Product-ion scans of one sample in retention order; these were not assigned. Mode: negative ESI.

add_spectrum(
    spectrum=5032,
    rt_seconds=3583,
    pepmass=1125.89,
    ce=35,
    data=[(1116.73, 999)]
)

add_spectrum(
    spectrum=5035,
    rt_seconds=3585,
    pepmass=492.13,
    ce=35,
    data=[(473.79, 47), (456.34, 999), (455.26, 140), (454.25, 546), (447.64, 102), (446.34, 172), (445.39, 442), (407.02, 78)]
)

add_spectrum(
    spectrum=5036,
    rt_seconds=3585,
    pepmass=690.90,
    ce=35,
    data=[(690.82, 295), (684.78, 401), (684.06, 320), (673.21, 174), (672.33, 999), (658.62, 295), (655.09, 149), (647.25, 165), (646.61, 129), (633.76, 149), (623.23, 187), (618.87, 279), (592.81, 171), (588.06, 114), (548.90, 367), (484.02, 248), (467.15, 118), (213.09, 122)]
)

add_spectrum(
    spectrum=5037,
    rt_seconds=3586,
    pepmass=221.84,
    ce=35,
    data=[(221.92, 151), (205.06, 218), (203.88, 999), (194.07, 59), (185.95, 51), (178.08, 59), (177.06, 124), (145.07, 90), (141.01, 40)]
)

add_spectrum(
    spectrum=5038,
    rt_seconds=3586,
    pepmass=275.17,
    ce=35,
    data=[(259.11, 44), (257.17, 999)]
)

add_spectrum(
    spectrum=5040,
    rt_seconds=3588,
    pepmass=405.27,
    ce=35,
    data=[(387.24, 153), (369.89, 101), (360.85, 49), (359.28, 999), (341.37, 205), (308.89, 88)]
)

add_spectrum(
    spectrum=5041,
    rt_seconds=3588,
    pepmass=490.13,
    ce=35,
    data=[(471.66, 79), (454.20, 999), (452.19, 55), (444.24, 44)]
)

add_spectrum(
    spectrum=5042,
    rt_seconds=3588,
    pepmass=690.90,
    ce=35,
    data=[(690.71, 182), (674.33, 299), (673.42, 383), (672.68, 202), (671.38, 87), (669.51, 291), (654.48, 336), (644.99, 999), (627.65, 207), (625.96, 102), (622.74, 217), (603.29, 179), (587.08, 254), (581.08, 189), (547.33, 136), (490.32, 45), (329.12, 113), (319.22, 80)]
)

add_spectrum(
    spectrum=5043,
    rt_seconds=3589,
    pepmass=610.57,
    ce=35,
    data=[(593.42, 619), (592.58, 999), (591.95, 451), (587.91, 153), (581.67, 161), (579.97, 200), (565.48, 572), (563.81, 341), (547.63, 139), (543.16, 342), (538.33, 195), (526.60, 309), (509.63, 170), (497.18, 178), (474.33, 141), (462.57, 456), (460.07, 126), (301.31, 195)]
)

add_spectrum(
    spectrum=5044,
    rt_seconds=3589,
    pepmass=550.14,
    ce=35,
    data=[(533.00, 71), (531.66, 119), (514.07, 520), (512.15, 171), (504.00, 117), (454.28, 999), (408.20, 52), (396.38, 77), (332.08, 62), (219.90, 553)]
)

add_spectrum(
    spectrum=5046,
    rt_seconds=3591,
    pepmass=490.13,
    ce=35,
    data=[(454.26, 999)]
)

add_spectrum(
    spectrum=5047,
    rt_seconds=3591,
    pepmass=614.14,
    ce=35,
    data=[(604.37, 437), (597.83, 115), (596.44, 158), (595.57, 999), (593.71, 308), (590.95, 349), (570.83, 193), (569.03, 524), (567.87, 599), (550.76, 97), (542.49, 119), (533.02, 58), (517.28, 176), (485.23, 234), (455.20, 125), (364.94, 59), (331.39, 209), (299.02, 59)]
)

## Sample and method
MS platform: LTQ-FT (Thermo Fisher Scientific)
Sample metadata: blank injection
Project: LC-MS analysis of parsley
